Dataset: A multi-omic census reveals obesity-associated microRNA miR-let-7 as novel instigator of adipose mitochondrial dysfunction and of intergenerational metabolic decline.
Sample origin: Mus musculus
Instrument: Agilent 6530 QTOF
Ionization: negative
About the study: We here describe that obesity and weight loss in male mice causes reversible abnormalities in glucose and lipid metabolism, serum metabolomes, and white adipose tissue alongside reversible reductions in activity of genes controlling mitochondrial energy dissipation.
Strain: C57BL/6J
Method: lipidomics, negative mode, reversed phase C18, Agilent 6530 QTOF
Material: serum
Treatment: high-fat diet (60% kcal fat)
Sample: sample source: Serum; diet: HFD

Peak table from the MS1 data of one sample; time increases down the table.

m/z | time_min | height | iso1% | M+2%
146.975 | 0.12 | 1.8e3 | - | -
305.219 | 0.15 | 1.5e3 | - | -
240.981 | 0.15 | 1.1e3 | - | -
293.181 | 0.16 | 2.0e3 | - | -
146.973 | 0.17 | 2.0e3 | - | -
96.973 | 0.17 | 1.2e3 | - | -
181.076 | 0.20 | 1.6e3 | - | -
423.145 | 0.21 | 1.2e3 | - | -
403.129 | 0.22 | 1.1e3 | - | -
276.997 | 0.22 | 2.6e3 | - | -
113.074 | 0.23 | 2.7e3 | - | -
291.014 | 0.23 | 1.7e3 | - | -
209.008 | 0.23 | 1.2e3 | - | -
219.012 | 0.24 | 1.1e3 | - | -
221.014 | 0.25 | 1.5e3 | - | -
171.101 | 0.25 | 1.1e3 | - | -
482.156 | 0.27 | 1.3e3 | - | -
283.040 | 0.27 | 1.2e3 | - | -
113.074 | 0.46 | 2.5e3 | - | -
1648.984 | 0.51 | 2.5e3 | - | -
958.971 | 0.66 | 2.9e3 | 28 | -
1040.033 | 0.75 | 1.7e3 | - | -
627.020 | 0.75 | 1.5e3 | - | -
138.024 | 0.75 | 1.4e3 | - | -
539.001 | 0.76 | 1.5e3 | - | -
475.215 | 0.76 | 1.3e3 | - | -
397.228 | 0.76 | 1.2e3 | - | -
703.005 | 0.76 | 1.2e3 | - | -
421.161 | 0.77 | 3.1e3 | - | -
871.517 | 0.77 | 2.5e3 | 47 | -
607.362 | 0.77 | 1.9e3 | - | -
134.868 | 0.77 | 1.8e3 | - | -
234.980 | 0.77 | 1.6e3 | - | -
939.586 | 0.77 | 1.4e3 | - | -
410.260 | 0.77 | 1.1e3 | - | -
169.127 | 0.78 | 2.8e3 | - | -
453.287 | 0.78 | 1.9e3 | - | -
193.125 | 0.78 | 1.8e3 | - | -
279.236 | 0.78 | 1.8e3 | - | -
563.333 | 0.78 | 1.7e3 | - | -
373.170 | 0.78 | 1.5e3 | - | -
249.153 | 0.78 | 1.3e3 | - | -
195.090 | 0.78 | 1.2e3 | - | -
386.239 | 0.78 | 1.2e3 | - | -
507.277 | 0.78 | 1.1e3 | - | -
314.987 | 0.78 | 1.1e3 | - | -
215.038 | 0.79 | 3.4e3 | - | -
121.035 | 0.79 | 2.2e3 | - | -
294.185 | 0.79 | 1.9e3 | - | -
457.000 | 0.79 | 1.7e3 | - | -
620.304 | 0.79 | 1.6e3 | 59 | 70
257.179 | 0.79 | 1.4e3 | - | -
224.028 | 0.80 | 2.2e3 | - | -
223.136 | 0.80 | 1.6e3 | - | -
256.240 | 0.80 | 1.5e3 | - | -
151.004 | 0.80 | 1.5e3 | - | -
269.093 | 0.80 | 3.1e3 | - | -
543.356 | 0.80 | 2.9e3 | - | -
293.052 | 0.80 | 2.9e3 | - | -
295.230 | 0.80 | 2.2e3 | - | -
218.936 | 0.80 | 2.2e3 | - | -
101.007 | 0.80 | 2.0e3 | - | -
221.023 | 0.80 | 1.8e3 | - | -
698.318 | 0.80 | 1.6e3 | 45 | -
209.007 | 0.80 | 1.4e3 | - | -
777.474 | 0.80 | 1.3e3 | 70 | -
415.309 | 0.80 | 1.3e3 | - | -
96.970 | 0.80 | 1.2e3 | - | -
249.976 | 0.80 | 1.1e3 | - | -
293.055 | 0.81 | 3.0e3 | - | -
377.160 | 0.81 | 2.6e3 | - | -
405.194 | 0.81 | 2.0e3 | - | -
224.030 | 0.81 | 1.9e3 | - | -
777.462 | 0.81 | 1.3e3 | 68 | -
621.318 | 0.81 | 1.2e3 | - | -
359.005 | 0.81 | 1.1e3 | - | -
277.185 | 0.82 | 3.4e3 | - | -
197.967 | 0.82 | 2.5e3 | - | -
733.439 | 0.82 | 1.9e3 | - | -
132.872 | 0.82 | 1.8e3 | - | -
291.011 | 0.82 | 1.6e3 | - | -
503.318 | 0.82 | 1.6e3 | - | -
269.218 | 0.82 | 1.4e3 | - | -
621.003 | 0.82 | 1.4e3 | - | -
335.037 | 0.82 | 1.3e3 | - | -
219.009 | 0.82 | 1.3e3 | - | -
686.326 | 0.82 | 1.2e3 | - | -
227.205 | 0.82 | 1.2e3 | - | -
373.017 | 0.83 | 1.1e3 | - | -
962.023 | 0.84 | 3.4e3 | - | -
146.981 | 0.84 | 1.1e3 | - | -
1214.179 | 0.85 | 1.6e3 | - | -
983.388 | 0.86 | 2.9e3 | - | -
1198.184 | 0.86 | 1.5e3 | - | -
1186.147 | 0.87 | 2.4e3 | - | -
1051.947 | 0.87 | 2.3e3 | - | -
1015.983 | 0.87 | 1.4e3 | - | -
1024.043 | 0.88 | 3.2e3 | 43 | -
600.336 | 0.88 | 2.9e3 | - | -
337.212 | 0.88 | 2.3e3 | - | -
721.464 | 0.88 | 2.3e3 | - | -
1116.140 | 0.89 | 2.1e3 | - | -
1092.138 | 0.89 | 1.6e3 | - | -
689.412 | 0.89 | 1.5e3 | - | -
645.388 | 0.90 | 1.5e3 | - | -
183.142 | 0.90 | 2.4e3 | - | -
570.339 | 0.90 | 2.0e3 | - | -
253.145 | 0.91 | 2.7e3 | - | -
425.260 | 0.91 | 2.0e3 | - | -
539.001 | 0.91 | 1.6e3 | - | -
267.200 | 0.92 | 2.6e3 | - | -
381.236 | 0.92 | 2.4e3 | - | -
309.178 | 0.92 | 2.4e3 | - | -
291.203 | 0.92 | 2.2e3 | - | -
349.201 | 0.92 | 1.8e3 | - | -
601.357 | 0.92 | 1.6e3 | - | -
624.331 | 0.92 | 1.3e3 | - | -
777.493 | 0.92 | 1.3e3 | - | -
610.354 | 0.92 | 1.1e3 | - | -
397.232 | 0.92 | 1.1e3 | - | -
469.032 | 0.93 | 3.0e3 | - | -
325.199 | 0.93 | 3.0e3 | - | -
341.116 | 0.93 | 2.9e3 | - | -
116.976 | 0.93 | 2.8e3 | - | -
689.178 | 0.93 | 2.7e3 | - | -
609.360 | 0.93 | 2.5e3 | - | -
627.020 | 0.93 | 1.5e3 | - | -
422.146 | 0.93 | 1.5e3 | - | -
482.155 | 0.93 | 1.2e3 | - | -
291.012 | 0.94 | 3.3e3 | - | -
545.016 | 0.94 | 2.3e3 | - | -
373.015 | 0.94 | 2.1e3 | - | -
134.868 | 0.94 | 1.3e3 | - | -
417.041 | 0.94 | 1.3e3 | - | -
456.999 | 0.94 | 1.3e3 | - | -
161.051 | 0.94 | 1.1e3 | - | -
253.036 | 0.95 | 3.1e3 | - | -
388.258 | 0.95 | 2.6e3 | - | -
335.038 | 0.95 | 2.6e3 | - | -
375.183 | 0.95 | 2.5e3 | 31 | -
475.223 | 0.95 | 2.3e3 | - | -
151.004 | 0.95 | 1.9e3 | - | -
209.005 | 0.95 | 1.7e3 | - | -
295.228 | 0.95 | 1.6e3 | - | -
231.053 | 0.95 | 1.6e3 | - | -
203.034 | 0.95 | 1.6e3 | - | -
365.041 | 0.95 | 1.3e3 | - | -
132.871 | 0.95 | 1.2e3 | - | -
449.008 | 0.95 | 1.1e3 | - | -
306.031 | 0.95 | 2.0e3 | - | -
340.130 | 0.95 | 1.8e3 | - | -
733.457 | 0.95 | 1.6e3 | - | -
824.357 | 0.95 | 1.6e3 | - | -
509.295 | 0.95 | 1.5e3 | - | -
674.413 | 0.95 | 1.3e3 | - | -
677.426 | 0.95 | 1.3e3 | - | -
231.057 | 0.95 | 1.3e3 | - | -
634.345 | 0.95 | 1.2e3 | - | -
212.103 | 0.95 | 1.2e3 | - | -
1647.981 | 0.95 | 1.2e3 | - | -
217.166 | 0.95 | 1.1e3 | - | -
329.021 | 0.95 | 1.1e3 | - | -
225.150 | 0.95 | 1.1e3 | - | -
151.002 | 0.96 | 2.3e3 | - | -
283.038 | 0.96 | 2.2e3 | - | -
255.019 | 0.96 | 2.1e3 | - | -
556.313 | 0.96 | 1.9e3 | - | -
233.031 | 0.96 | 1.8e3 | - | -
900.341 | 0.96 | 1.7e3 | - | -
555.317 | 0.96 | 1.7e3 | - | -
283.268 | 0.96 | 1.7e3 | - | -
653.304 | 0.96 | 1.5e3 | - | -
196.001 | 0.96 | 1.2e3 | - | -
495.302 | 0.96 | 1.2e3 | - | -
496.295 | 0.96 | 1.1e3 | - | -
636.316 | 0.96 | 1.1e3 | - | -
505.269 | 0.97 | 3.4e3 | 43 | -
101.007 | 0.97 | 2.6e3 | - | -
753.191 | 0.97 | 2.2e3 | - | -
303.005 | 0.97 | 2.2e3 | - | -
279.237 | 0.97 | 1.8e3 | - | -
495.295 | 0.97 | 1.1e3 | - | -
450.266 | 0.97 | 1.1e3 | - | -
336.186 | 0.98 | 2.4e3 | - | -
113.993 | 0.98 | 2.3e3 | - | -
563.332 | 0.98 | 2.1e3 | - | -
570.325 | 0.98 | 1.9e3 | - | -
598.348 | 0.98 | 1.5e3 | - | -
219.008 | 0.98 | 1.4e3 | - | -
565.333 | 0.98 | 1.4e3 | - | -
227.204 | 0.98 | 1.2e3 | - | -
571.328 | 0.98 | 1.2e3 | - | -
220.087 | 0.98 | 1.2e3 | - | -
733.468 | 0.99 | 1.8e3 | - | -
300.012 | 0.99 | 1.7e3 | - | -
298.251 | 0.99 | 1.6e3 | - | -
335.222 | 0.99 | 1.5e3 | - | -
647.352 | 0.99 | 1.1e3 | - | -
510.306 | 0.99 | 1.1e3 | - | -
708.352 | 0.99 | 3.2e3 | - | -
630.391 | 0.99 | 2.8e3 | - | -
235.173 | 0.99 | 2.7e3 | - | -
379.249 | 0.99 | 2.5e3 | - | -
209.158 | 0.99 | 2.1e3 | - | -
101.005 | 0.99 | 2.0e3 | - | -
155.006 | 0.99 | 2.0e3 | - | -
271.231 | 0.99 | 1.9e3 | - | -
101.023 | 0.99 | 1.5e3 | - | -
1080.006 | 0.99 | 1.3e3 | - | -
645.375 | 0.99 | 1.3e3 | - | -
287.997 | 0.99 | 1.1e3 | - | -
475.219 | 1.00 | 2.5e3 | - | -
181.012 | 1.00 | 2.4e3 | - | -
279.233 | 1.00 | 2.3e3 | - | -
240.979 | 1.00 | 1.7e3 | - | -
743.361 | 1.00 | 1.5e3 | - | -
219.004 | 1.00 | 1.4e3 | - | -
569.330 | 1.00 | 1.4e3 | - | -
233.026 | 1.00 | 1.1e3 | - | -
818.338 | 1.01 | 2.1e3 | - | -
689.435 | 1.01 | 2.0e3 | - | -
709.364 | 1.01 | 1.6e3 | - | -
253.149 | 1.01 | 1.2e3 | - | -
817.203 | 1.01 | 1.1e3 | - | -
534.291 | 1.01 | 1.1e3 | - | -
221.158 | 1.02 | 3.2e3 | - | -
195.087 | 1.02 | 2.0e3 | - | -
1227.679 | 1.02 | 1.5e3 | - | -
599.358 | 1.02 | 1.3e3 | - | -
128.038 | 1.02 | 1.3e3 | - | -
600.345 | 1.02 | 1.2e3 | - | -
162.080 | 1.02 | 1.2e3 | - | -
1279.663 | 1.02 | 1.1e3 | - | -
568.333 | 1.03 | 2.8e3 | 50 | -
221.025 | 1.03 | 2.6e3 | - | -
209.009 | 1.03 | 1.7e3 | - | -
451.275 | 1.03 | 1.4e3 | - | -
277.188 | 1.04 | 3.1e3 | 26 | -
1179.678 | 1.04 | 2.8e3 | 59 | 34
233.156 | 1.04 | 1.9e3 | - | -
294.185 | 1.04 | 1.6e3 | - | -
135.034 | 1.04 | 1.5e3 | - | -
339.211 | 1.04 | 1.1e3 | - | -
564.332 | 1.04 | 2.6e3 | - | -
1203.678 | 1.04 | 2.6e3 | 65 | 32
1019.609 | 1.04 | 1.7e3 | - | -
1261.680 | 1.04 | 1.2e3 | 72 | -
311.172 | 1.04 | 1.1e3 | - | -
608.358 | 1.05 | 2.9e3 | - | -
505.293 | 1.05 | 2.7e3 | - | -
1169.676 | 1.05 | 2.1e3 | 77 | -
303.163 | 1.05 | 1.9e3 | - | -
1641.001 | 1.05 | 1.8e3 | 98 | 53
580.545 | 1.05 | 1.6e3 | - | -
573.343 | 1.05 | 1.6e3 | - | -
1617.001 | 1.05 | 1.6e3 | 89 | 53
249.980 | 1.05 | 1.3e3 | - | -
995.609 | 1.05 | 1.3e3 | 62 | -
459.255 | 1.05 | 1.3e3 | - | -
343.232 | 1.06 | 2.8e3 | - | -
185.159 | 1.06 | 2.0e3 | - | -
240.982 | 1.06 | 2.0e3 | - | -
1043.610 | 1.06 | 1.8e3 | 77 | -
774.447 | 1.06 | 1.4e3 | - | -
1665.000 | 1.06 | 1.4e3 | 83 | 51
212.104 | 1.06 | 1.3e3 | - | -
662.363 | 1.07 | 3.2e3 | - | -
645.405 | 1.07 | 2.0e3 | - | -
185.157 | 1.07 | 1.8e3 | - | -
609.349 | 1.07 | 1.3e3 | - | -
183.010 | 1.07 | 1.2e3 | - | -
1020.615 | 1.07 | 1.2e3 | - | -
134.050 | 1.07 | 1.1e3 | - | -
425.243 | 1.07 | 1.1e3 | - | -
800.421 | 1.08 | 1.6e3 | - | -
640.297 | 1.08 | 1.3e3 | - | -
250.148 | 1.09 | 3.3e3 | 25 | -
292.035 | 1.09 | 2.4e3 | - | -
663.368 | 1.09 | 1.4e3 | - | -
361.167 | 1.09 | 1.3e3 | - | -
784.336 | 1.09 | 1.1e3 | - | -
674.392 | 1.10 | 2.4e3 | - | -
583.297 | 1.10 | 2.2e3 | - | -
766.356 | 1.10 | 1.9e3 | 46 | -
277.000 | 1.10 | 1.5e3 | - | -
1040.039 | 1.10 | 1.5e3 | - | -
756.395 | 1.11 | 2.2e3 | 37 | -
321.215 | 1.11 | 1.6e3 | - | -
730.419 | 1.11 | 1.4e3 | - | -
1288.018 | 1.11 | 1.3e3 | - | -
279.236 | 1.12 | 2.9e3 | - | -
309.180 | 1.12 | 2.8e3 | - | -
351.220 | 1.12 | 2.5e3 | - | -
566.339 | 1.12 | 2.5e3 | - | -
303.003 | 1.12 | 2.3e3 | - | -
375.190 | 1.12 | 1.8e3 | - | -
159.982 | 1.12 | 1.6e3 | - | -
519.289 | 1.12 | 1.3e3 | 53 | -
422.137 | 1.12 | 1.1e3 | - | -
291.202 | 1.13 | 2.9e3 | - | -
155.007 | 1.13 | 2.5e3 | - | -
756.401 | 1.13 | 1.8e3 | - | -
352.217 | 1.13 | 1.8e3 | - | -
559.295 | 1.14 | 2.3e3 | - | -
599.328 | 1.14 | 2.2e3 | - | -
121.036 | 1.14 | 1.8e3 | - | -
511.311 | 1.14 | 1.5e3 | - | -
219.009 | 1.14 | 1.3e3 | - | -
335.216 | 1.14 | 1.1e3 | - | -
606.365 | 1.14 | 2.6e3 | - | -
686.378 | 1.15 | 2.2e3 | 45 | -
486.293 | 1.15 | 1.2e3 | - | -
534.286 | 1.16 | 1.2e3 | - | -
101.025 | 1.16 | 1.2e3 | - | -
526.297 | 1.17 | 2.5e3 | - | -
601.378 | 1.17 | 2.2e3 | - | -
1100.694 | 1.17 | 1.6e3 | - | -
540.332 | 1.18 | 3.5e3 | 38 | -
584.352 | 1.18 | 2.9e3 | 47 | -
1213.684 | 1.18 | 2.4e3 | 70 | -
240.981 | 1.18 | 2.0e3 | - | -
294.188 | 1.18 | 1.5e3 | - | -
337.238 | 1.18 | 1.3e3 | - | -
1207.664 | 1.19 | 1.9e3 | 76 | 38
652.338 | 1.19 | 1.5e3 | - | -
1627.007 | 1.19 | 1.4e3 | 90 | -
556.616 | 1.19 | 1.2e3 | - | -
753.192 | 1.19 | 1.1e3 | - | -
794.342 | 1.19 | 2.3e3 | 47 | -
133.036 | 1.19 | 1.4e3 | - | -
592.308 | 1.19 | 1.3e3 | - | -
1289.666 | 1.19 | 1.2e3 | - | -
242.975 | 1.19 | 1.1e3 | - | -
502.297 | 1.20 | 2.9e3 | - | -
532.317 | 1.20 | 1.9e3 | 38 | -
1571.015 | 1.20 | 1.6e3 | 52 | -
612.322 | 1.20 | 1.4e3 | - | -
447.211 | 1.20 | 1.3e3 | - | -
467.284 | 1.20 | 1.2e3 | - | -
687.397 | 1.20 | 1.2e3 | - | -
531.337 | 1.21 | 2.7e3 | - | -
515.273 | 1.21 | 1.5e3 | 39 | -
761.448 | 1.21 | 1.4e3 | 57 | -
219.004 | 1.21 | 1.1e3 | - | -
292.033 | 1.22 | 3.2e3 | - | -
240.979 | 1.22 | 1.8e3 | - | -
629.368 | 1.22 | 1.7e3 | - | -
583.356 | 1.22 | 1.5e3 | - | -
171.136 | 1.22 | 1.5e3 | - | -
435.251 | 1.22 | 1.3e3 | - | -
282.255 | 1.22 | 1.3e3 | - | -
441.267 | 1.23 | 2.1e3 | - | -
236.976 | 1.23 | 1.7e3 | - | -
1295.681 | 1.23 | 1.2e3 | - | -
1157.694 | 1.23 | 1.1e3 | 77 | -
335.224 | 1.23 | 1.1e3 | - | -
668.344 | 1.24 | 3.3e3 | 40 | -
457.291 | 1.24 | 2.6e3 | - | -
138.024 | 1.24 | 1.6e3 | - | -
1594.009 | 1.24 | 3.4e3 | 46 | 23
157.088 | 1.24 | 1.2e3 | - | -
473.261 | 1.24 | 1.1e3 | - | -
800.364 | 1.25 | 2.0e3 | - | -
876.342 | 1.25 | 1.6e3 | 34 | -
947.608 | 1.25 | 1.3e3 | 60 | -
377.233 | 1.26 | 2.0e3 | - | -
224.177 | 1.27 | 3.0e3 | - | -
225.011 | 1.27 | 2.2e3 | - | -
387.211 | 1.27 | 2.0e3 | - | -
397.236 | 1.27 | 1.7e3 | - | -
249.980 | 1.27 | 1.6e3 | - | -
413.274 | 1.27 | 1.2e3 | - | -
607.365 | 1.27 | 1.1e3 | - | -
235.173 | 1.28 | 3.1e3 | 24 | -
309.184 | 1.28 | 1.8e3 | - | -
319.230 | 1.28 | 1.7e3 | - | -
717.425 | 1.28 | 1.5e3 | - | -
255.018 | 1.28 | 1.1e3 | - | -
291.012 | 1.28 | 2.2e3 | - | -
197.054 | 1.28 | 2.1e3 | - | -
247.174 | 1.28 | 1.4e3 | - | -
365.270 | 1.28 | 1.4e3 | - | -
159.979 | 1.28 | 1.3e3 | - | -
608.328 | 1.28 | 1.1e3 | - | -
513.326 | 1.29 | 3.4e3 | - | -
598.373 | 1.29 | 3.0e3 | 41 | -
401.139 | 1.29 | 1.5e3 | - | -
269.094 | 1.30 | 2.2e3 | - | -
233.031 | 1.30 | 1.7e3 | - | -
337.233 | 1.30 | 1.6e3 | - | -
375.182 | 1.30 | 1.5e3 | - | -
314.984 | 1.30 | 1.3e3 | - | -
101.004 | 1.31 | 1.9e3 | - | -
306.030 | 1.31 | 1.7e3 | - | -
397.243 | 1.31 | 1.4e3 | - | -
565.182 | 1.31 | 1.3e3 | - | -
202.038 | 1.31 | 1.2e3 | - | -
640.380 | 1.32 | 1.6e3 | - | -
638.336 | 1.32 | 1.2e3 | - | -
203.030 | 1.32 | 1.2e3 | - | -
